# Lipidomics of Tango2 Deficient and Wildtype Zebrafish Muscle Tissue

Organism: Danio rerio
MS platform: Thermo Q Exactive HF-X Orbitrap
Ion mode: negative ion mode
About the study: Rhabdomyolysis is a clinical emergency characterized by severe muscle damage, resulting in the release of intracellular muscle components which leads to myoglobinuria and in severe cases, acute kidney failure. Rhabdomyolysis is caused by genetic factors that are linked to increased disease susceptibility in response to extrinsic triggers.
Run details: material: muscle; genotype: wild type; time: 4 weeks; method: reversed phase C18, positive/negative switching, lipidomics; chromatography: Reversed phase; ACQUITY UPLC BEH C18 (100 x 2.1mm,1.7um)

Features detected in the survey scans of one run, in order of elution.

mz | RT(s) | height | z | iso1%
405.0149 | 9 | 2.1e5 | - | -
863.5926 | 10 | 3.9e5 | - | -
217.8499 | 10 | 2.6e5 | - | -
218.9131 | 15 | 5.0e5 | - | -
460.1547 | 18 | 1.8e5 | - | -
320.9960 | 18 | 1.8e5 | - | -
864.5448 | 20 | 3.9e5 | - | -
599.0491 | 21 | 1.7e5 | - | -
332.1129 | 23 | 1.9e5 | - | -
864.5151 | 24 | 3.2e5 | - | -
440.9966 | 24 | 2.3e5 | - | -
539.0307 | 24 | 2.0e5 | - | -
267.8480 | 24 | 1.8e5 | - | -
809.0990 | 24 | 1.8e5 | - | -
863.6253 | 25 | 3.3e5 | - | -
1365.9789 | 26 | 3.3e5 | - | -
862.6211 | 31 | 1.1e6 | - | -
558.0388 | 31 | 1.6e5 | - | -
226.9711 | 32 | 2.1e5 | - | -
225.7981 | 32 | 1.9e5 | - | -
420.9902 | 34 | 2.1e5 | - | -
837.0925 | 35 | 3.3e5 | - | -
332.9966 | 35 | 1.9e5 | - | -
866.1226 | 35 | 1.9e5 | - | -
367.0177 | 36 | 3.5e5 | - | -
878.0789 | 36 | 2.9e5 | - | -
863.5445 | 38 | 1.1e6 | - | -
218.9048 | 38 | 8.0e5 | - | -
861.6232 | 39 | 3.2e5 | - | -
540.0374 | 39 | 2.3e5 | - | -
341.0028 | 40 | 2.0e5 | - | -
321.2104 | 40 | 1.7e5 | - | -
919.1680 | 42 | 2.8e5 | - | -
867.0846 | 42 | 2.4e5 | - | -
839.0838 | 43 | 1.7e5 | - | -
680.0281 | 45 | 2.2e5 | - | -
813.0726 | 46 | 3.0e5 | - | -
481.0087 | 46 | 2.8e5 | - | -
415.0164 | 46 | 1.9e5 | - | -
249.9781 | 49 | 2.4e5 | - | -
855.0934 | 49 | 2.3e5 | - | -
218.9000 | 50 | 5.5e5 | - | -
1566.9692 | 50 | 2.5e5 | - | -
440.9960 | 50 | 2.0e5 | - | -
863.5940 | 52 | 3.9e5 | - | -
436.0273 | 52 | 2.6e5 | - | -
923.1642 | 52 | 2.2e5 | - | -
266.1514 | 52 | 1.9e5 | - | -
297.1531 | 52 | 1.9e5 | - | -
203.8317 | 53 | 3.1e5 | - | -
256.9551 | 53 | 2.9e5 | - | -
471.0244 | 53 | 2.0e5 | - | -
501.0148 | 55 | 2.5e5 | - | -
395.0105 | 55 | 1.6e5 | - | -
207.1388 | 56 | 2.3e5 | - | -
839.0881 | 59 | 1.9e5 | - | -
229.8741 | 60 | 1.7e5 | - | -
863.5471 | 62 | 9.6e5 | - | -
491.0484 | 62 | 2.4e5 | - | -
540.0371 | 62 | 2.0e5 | - | -
862.6081 | 63 | 1.2e6 | - | -
245.0796 | 65 | 3.0e5 | - | -
207.8367 | 66 | 1.8e6 | - | -
205.8396 | 66 | 1.5e6 | - | -
218.9009 | 67 | 2.2e6 | - | -
547.2954 | 67 | 1.4e6 | - | -
531.5134 | 68 | 2.2e6 | - | -
234.0634 | 68 | 2.0e6 | - | -
527.2703 | 68 | 1.7e6 | 1 | 29
788.4059 | 68 | 1.4e6 | - | -
863.5074 | 68 | 1.1e6 | - | -
791.3808 | 68 | 1.0e6 | - | -
648.3811 | 70 | 2.9e6 | 1 | 35
656.3162 | 70 | 2.5e6 | - | -
553.2835 | 70 | 2.1e6 | - | -
1160.5299 | 70 | 1.8e6 | - | -
242.0800 | 70 | 1.8e6 | - | -
498.2912 | 70 | 1.7e6 | - | -
414.0707 | 70 | 1.7e6 | - | -
327.0293 | 70 | 1.6e6 | - | -
236.0790 | 70 | 7.6e5 | - | -
387.1151 | 70 | 7.6e5 | - | -
470.2626 | 70 | 7.4e5 | - | -
341.1092 | 70 | 5.1e5 | - | -
683.2502 | 71 | 2.6e6 | - | -
335.0616 | 71 | 1.9e6 | - | -
583.3477 | 71 | 1.8e6 | - | -
420.1258 | 71 | 1.6e6 | - | -
246.1500 | 71 | 1.0e6 | - | -
465.2347 | 71 | 8.3e5 | - | -
371.2308 | 71 | 5.8e5 | - | -
617.2627 | 72 | 1.8e6 | - | -
631.3490 | 72 | 1.7e6 | - | -
619.2615 | 72 | 9.2e5 | - | -
461.2403 | 72 | 8.2e5 | - | -
699.2255 | 72 | 6.6e5 | - | -
391.1983 | 74 | 1.1e6 | - | -
357.1924 | 74 | 1.0e6 | - | -
449.2402 | 74 | 9.7e5 | - | -
511.2760 | 74 | 9.4e5 | - | -
447.2247 | 74 | 9.2e5 | - | -
373.1874 | 74 | 9.1e5 | - | -
301.6881 | 74 | 8.1e5 | - | -
545.3172 | 74 | 7.9e5 | - | -
925.4089 | 74 | 7.3e5 | - | -
484.2791 | 74 | 6.1e5 | - | -
668.4015 | 74 | 5.1e5 | - | -
501.2718 | 74 | 4.6e5 | - | -
539.2712 | 74 | 3.8e5 | - | -
513.2901 | 75 | 2.7e6 | - | -
447.1352 | 75 | 2.0e6 | - | -
659.2889 | 75 | 1.5e6 | - | -
583.2953 | 75 | 1.2e6 | - | -
711.3558 | 75 | 1.0e6 | - | -
387.2032 | 75 | 9.2e5 | - | -
507.2818 | 75 | 8.6e5 | - | -
359.1719 | 75 | 8.4e5 | - | -
493.2668 | 75 | 7.4e5 | - | -
299.1502 | 75 | 7.0e5 | - | -
519.2819 | 75 | 6.9e5 | - | -
647.3693 | 75 | 6.7e5 | - | -
579.3037 | 75 | 6.4e5 | - | -
422.1263 | 75 | 6.0e5 | - | -
259.1190 | 75 | 5.8e5 | - | -
697.3970 | 75 | 5.8e5 | - | -
549.2926 | 75 | 5.6e5 | - | -
257.1397 | 75 | 5.2e5 | - | -
487.2560 | 75 | 5.1e5 | - | -
509.2608 | 75 | 5.0e5 | - | -
609.3506 | 75 | 5.0e5 | - | -
315.1819 | 75 | 4.8e5 | - | -
625.3468 | 75 | 4.4e5 | - | -
389.2189 | 75 | 4.3e5 | - | -
637.3453 | 75 | 4.2e5 | - | -
413.2188 | 75 | 4.1e5 | - | -
681.3387 | 75 | 4.0e5 | - | -
437.2403 | 75 | 3.6e5 | - | -
331.1766 | 75 | 3.4e5 | - | -
639.3621 | 75 | 3.3e5 | - | -
643.3167 | 76 | 1.5e6 | - | -
431.2295 | 76 | 1.4e6 | - | -
445.2454 | 76 | 1.1e6 | - | -
563.3091 | 76 | 8.9e5 | - | -
225.1496 | 76 | 7.3e5 | - | -
407.1932 | 76 | 7.2e5 | - | -
269.1219 | 76 | 6.6e5 | - | -
657.2185 | 76 | 6.6e5 | - | -
473.2769 | 76 | 6.2e5 | - | -
463.2198 | 76 | 5.7e5 | - | -
665.3768 | 76 | 5.0e5 | - | -
355.1768 | 76 | 4.9e5 | - | -
241.1082 | 76 | 4.9e5 | - | -
471.2606 | 76 | 4.6e5 | - | -
595.2995 | 76 | 4.5e5 | - | -
681.3727 | 76 | 4.5e5 | - | -
621.3512 | 76 | 4.4e5 | - | -
375.2030 | 76 | 4.4e5 | - | -
399.2395 | 76 | 4.3e5 | - | -
447.2615 | 76 | 4.1e5 | - | -
490.2748 | 76 | 4.0e5 | - | -
503.2508 | 76 | 3.9e5 | - | -
283.1553 | 76 | 3.6e5 | - | -
575.3086 | 76 | 3.3e5 | - | -
415.2343 | 78 | 8.9e5 | - | -
505.2666 | 78 | 8.5e5 | - | -
405.2137 | 78 | 7.8e5 | - | -
607.3352 | 78 | 6.9e5 | - | -
433.2449 | 78 | 6.4e5 | - | -
291.1385 | 78 | 6.4e5 | - | -
417.2139 | 78 | 6.3e5 | - | -
535.2777 | 78 | 6.3e5 | - | -
475.2559 | 78 | 5.8e5 | - | -
329.1608 | 78 | 5.5e5 | - | -
561.2931 | 78 | 5.5e5 | - | -
565.2882 | 78 | 4.6e5 | - | -
477.2714 | 78 | 4.5e5 | - | -
475.2925 | 78 | 4.4e5 | - | -
559.2203 | 78 | 4.3e5 | - | -
545.2979 | 78 | 4.3e5 | - | -
495.2816 | 78 | 4.3e5 | - | -
421.2091 | 78 | 3.5e5 | - | -
477.2353 | 79 | 7.2e5 | - | -
489.2717 | 79 | 7.0e5 | - | -
523.2775 | 79 | 6.9e5 | - | -
317.1607 | 79 | 6.6e5 | - | -
345.1558 | 79 | 5.3e5 | - | -
433.2083 | 79 | 5.1e5 | - | -
481.2296 | 79 | 4.7e5 | - | -
341.1972 | 79 | 4.1e5 | - | -
381.2307 | 79 | 3.9e5 | - | -
373.2237 | 79 | 3.8e5 | - | -
683.3878 | 79 | 3.5e5 | - | -
413.2558 | 79 | 3.4e5 | - | -
521.2619 | 80 | 7.2e5 | - | -
333.1557 | 80 | 5.9e5 | - | -
547.3150 | 80 | 5.7e5 | - | -
491.2876 | 80 | 5.3e5 | - | -
537.2563 | 80 | 4.5e5 | - | -
357.2283 | 80 | 4.5e5 | - | -
313.1660 | 80 | 3.7e5 | - | -
269.1398 | 80 | 3.7e5 | - | -
921.1736 | 80 | 3.7e5 | - | -
283.1375 | 80 | 3.6e5 | - | -
343.1769 | 80 | 3.4e5 | - | -
417.2502 | 82 | 3.9e5 | - | -
577.3243 | 82 | 3.7e5 | - | -
429.2507 | 82 | 3.7e5 | - | -
367.2493 | 82 | 2.8e5 | - | -
367.0349 | 82 | 2.3e5 | - | -
203.0561 | 83 | 1.3e6 | - | -
447.1668 | 83 | 6.4e5 | - | -
299.1866 | 83 | 5.3e5 | - | -
213.1496 | 83 | 4.9e5 | - | -
327.2182 | 83 | 3.8e5 | - | -
229.1446 | 83 | 3.6e5 | - | -
241.1447 | 83 | 3.3e5 | - | -
271.1190 | 83 | 2.4e5 | - | -
426.9688 | 84 | 1.5e6 | - | -
269.1761 | 84 | 5.1e5 | - | -
374.2454 | 84 | 4.3e5 | - | -
329.2338 | 84 | 2.8e5 | - | -
708.3531 | 84 | 2.3e5 | - | -
341.2337 | 86 | 6.2e5 | - | -
283.1917 | 86 | 5.0e5 | - | -
270.2079 | 86 | 4.2e5 | - | -
207.1390 | 86 | 4.0e5 | - | -
863.6099 | 86 | 3.8e5 | - | -
253.1450 | 87 | 1.1e6 | - | -
271.1917 | 87 | 2.7e5 | - | -
243.1604 | 89 | 1.1e6 | - | -
517.3117 | 89 | 5.4e5 | - | -
369.2650 | 89 | 2.5e5 | - | -
796.0864 | 90 | 2.6e5 | - | -
257.1762 | 90 | 2.3e5 | - | -
218.9127 | 90 | 1.9e5 | - | -
499.1729 | 91 | 1.4e6 | 1 | 28
862.5861 | 91 | 8.5e5 | - | -
291.1638 | 91 | 6.8e5 | - | -
267.1439 | 91 | 3.8e5 | - | -
540.0380 | 91 | 2.2e5 | - | -
413.2916 | 91 | 2.1e5 | - | -
342.1752 | 93 | 1.1e6 | - | -
488.1872 | 93 | 3.2e5 | - | -
919.1684 | 93 | 2.7e5 | - | -
253.1811 | 93 | 2.3e5 | - | -
255.1966 | 94 | 5.2e5 | - | -
471.0250 | 94 | 2.6e5 | - | -
344.1905 | 94 | 2.2e5 | - | -
311.2232 | 96 | 6.3e5 | - | -
475.2111 | 96 | 3.8e5 | - | -
906.1905 | 96 | 2.9e5 | - | -
331.1140 | 96 | 2.8e5 | - | -
399.2757 | 96 | 2.7e5 | - | -
461.0031 | 96 | 2.5e5 | - | -
447.3127 | 97 | 2.4e5 | - | -
282.0986 | 97 | 2.4e5 | - | -
356.1720 | 97 | 1.7e5 | - | -
862.6327 | 98 | 8.3e5 | - | -
320.1901 | 98 | 3.5e5 | - | -
301.6739 | 98 | 2.7e5 | - | -
367.0181 | 98 | 2.6e5 | - | -
562.3077 | 100 | 5.7e5 | - | -
823.0760 | 100 | 4.1e5 | - | -
846.0834 | 100 | 3.7e5 | - | -
862.5294 | 100 | 3.7e5 | - | -
474.2634 | 100 | 3.5e5 | - | -
405.0156 | 100 | 3.1e5 | - | -
446.2316 | 100 | 2.6e5 | - | -
1046.6048 | 100 | 2.5e5 | 1 | 96
1365.9819 | 100 | 2.5e5 | - | -
539.0309 | 100 | 1.9e5 | - | -
245.0796 | 100 | 1.9e5 | - | -
599.0498 | 100 | 1.6e5 | - | -
421.1563 | 101 | 2.3e6 | 1 | 23
355.1687 | 101 | 8.5e5 | - | -
385.1791 | 101 | 4.9e5 | - | -
343.2495 | 101 | 2.0e5 | - | -
415.0175 | 101 | 1.6e5 | - | -
510.0452 | 103 | 4.5e5 | - | -
382.2061 | 103 | 3.5e5 | - | -
499.3104 | 103 | 2.7e5 | - | -
863.5278 | 104 | 1.1e6 | - | -
313.2389 | 104 | 3.6e5 | - | -
323.1689 | 104 | 3.2e5 | - | -
617.2757 | 104 | 2.8e5 | - | -
298.1565 | 106 | 6.1e5 | - | -
837.0928 | 106 | 3.4e5 | - | -
612.0408 | 106 | 2.6e5 | - | -
387.0245 | 106 | 2.6e5 | - | -
299.9191 | 106 | 1.8e5 | - | -
481.2030 | 107 | 1.4e6 | 1 | 29
218.9092 | 107 | 9.6e5 | - | -
275.2024 | 108 | 1.8e6 | 1 | 20
862.6084 | 108 | 1.2e6 | 1 | 41
285.2075 | 108 | 5.7e5 | - | -
339.2541 | 108 | 3.2e5 | - | -
593.2753 | 111 | 7.2e5 | - | -
863.5053 | 111 | 6.9e5 | - | -
269.2125 | 111 | 2.8e5 | - | -
861.6055 | 111 | 2.4e5 | - | -
540.0378 | 111 | 2.3e5 | - | -
332.9967 | 111 | 2.0e5 | - | -
235.9261 | 111 | 1.8e5 | - | -
325.2385 | 112 | 4.2e5 | - | -
895.1368 | 112 | 3.2e5 | - | -
420.9905 | 112 | 2.6e5 | - | -
313.1745 | 112 | 2.2e5 | - | -
989.5688 | 114 | 4.5e5 | 1 | 54
408.2218 | 114 | 2.9e5 | - | -
315.2543 | 114 | 2.3e5 | - | -
460.1556 | 114 | 2.2e5 | - | -
478.2010 | 115 | 2.0e6 | 1 | 21
505.2584 | 115 | 1.9e6 | 1 | 27
384.2223 | 115 | 1.6e6 | 1 | 29
320.9965 | 115 | 2.4e5 | - | -
491.0492 | 115 | 2.0e5 | - | -
536.3009 | 117 | 3.5e5 | - | -
459.2317 | 118 | 9.4e5 | - | -
862.6294 | 119 | 9.3e5 | - | -
819.0812 | 119 | 4.7e5 | - | -
271.2281 | 119 | 4.7e5 | - | -
231.9318 | 121 | 8.9e5 | - | -
842.5052 | 121 | 6.9e5 | 1 | 50
828.4899 | 121 | 4.1e5 | - | -
861.6246 | 121 | 2.2e5 | - | -
301.2180 | 122 | 1.9e6 | 1 | 25
297.2438 | 122 | 8.7e5 | - | -
1048.6228 | 122 | 4.8e5 | 1 | 77
383.2809 | 122 | 4.6e5 | - | -
355.2859 | 122 | 4.4e5 | - | -
353.2700 | 122 | 4.1e5 | - | -
1103.6380 | 122 | 3.8e5 | - | -
503.2429 | 122 | 3.6e5 | - | -
317.2125 | 122 | 3.4e5 | - | -
501.0159 | 122 | 3.3e5 | - | -
630.3038 | 122 | 3.2e5 | - | -
606.3439 | 122 | 2.6e5 | - | -
576.2887 | 122 | 2.6e5 | - | -
233.1546 | 122 | 2.5e5 | - | -
348.2219 | 122 | 2.2e5 | - | -
218.9072 | 123 | 1.1e6 | - | -
1079.6370 | 123 | 7.9e5 | 1 | 64
487.2630 | 123 | 4.3e5 | - | -
906.1917 | 123 | 2.7e5 | - | -
991.5838 | 125 | 1.2e6 | 1 | 66
1015.5857 | 125 | 8.5e5 | 1 | 60
555.2746 | 125 | 7.8e5 | - | -
279.1639 | 125 | 7.1e5 | - | -
552.2881 | 125 | 6.9e5 | 1 | 35
619.2908 | 125 | 6.7e5 | - | -
579.2302 | 125 | 5.4e5 | - | -
1129.6538 | 125 | 5.3e5 | - | -
479.2578 | 125 | 5.0e5 | - | -
451.0187 | 125 | 3.1e5 | - | -
471.0251 | 125 | 2.6e5 | - | -
434.0263 | 125 | 2.2e5 | - | -
864.5397 | 126 | 4.6e5 | - | -
671.3810 | 126 | 4.3e5 | - | -
697.2935 | 126 | 3.8e5 | - | -
387.0245 | 126 | 3.3e5 | - | -
421.2275 | 127 | 1.2e6 | - | -
385.0097 | 127 | 3.1e5 | - | -
540.0363 | 127 | 2.6e5 | - | -
579.0536 | 129 | 5.7e5 | - | -
434.2378 | 129 | 4.4e5 | - | -
851.1071 | 129 | 4.3e5 | - | -
481.2581 | 129 | 3.4e5 | - | -
360.2219 | 129 | 3.3e5 | - | -
595.2916 | 129 | 3.1e5 | - | -
599.1303 | 129 | 2.3e5 | - | -
863.5111 | 130 | 9.9e5 | - | -
794.0755 | 130 | 3.7e5 | - | -
861.0564 | 130 | 2.8e5 | - | -
295.2280 | 130 | 2.6e5 | - | -
436.0276 | 130 | 2.5e5 | - | -
420.9906 | 130 | 2.4e5 | - | -
353.2012 | 131 | 2.7e6 | 1 | 23
1041.5990 | 131 | 8.9e5 | 1 | 52
550.3170 | 131 | 4.6e5 | - | -
321.2107 | 131 | 3.4e5 | - | -
542.2518 | 131 | 3.4e5 | - | -
415.0171 | 131 | 1.9e5 | - | -
248.9957 | 131 | 1.8e5 | - | -
512.3006 | 133 | 7.8e5 | - | -
452.2793 | 133 | 7.5e5 | - | -
490.2954 | 133 | 4.9e5 | - | -
653.3037 | 133 | 3.6e5 | - | -
813.0732 | 133 | 3.1e5 | - | -
862.5222 | 133 | 2.3e5 | - | -
397.2275 | 134 | 1.1e6 | - | -
602.3038 | 134 | 3.8e5 | - | -
540.3227 | 134 | 3.5e5 | - | -
861.6060 | 134 | 3.1e5 | - | -
864.5184 | 134 | 2.9e5 | - | -
459.2315 | 134 | 2.7e5 | - | -
319.2283 | 134 | 2.5e5 | - | -
361.0095 | 134 | 2.0e5 | - | -
1017.6011 | 135 | 3.1e5 | - | -
681.0468 | 137 | 5.2e5 | - | -
568.2693 | 137 | 4.0e5 | - | -
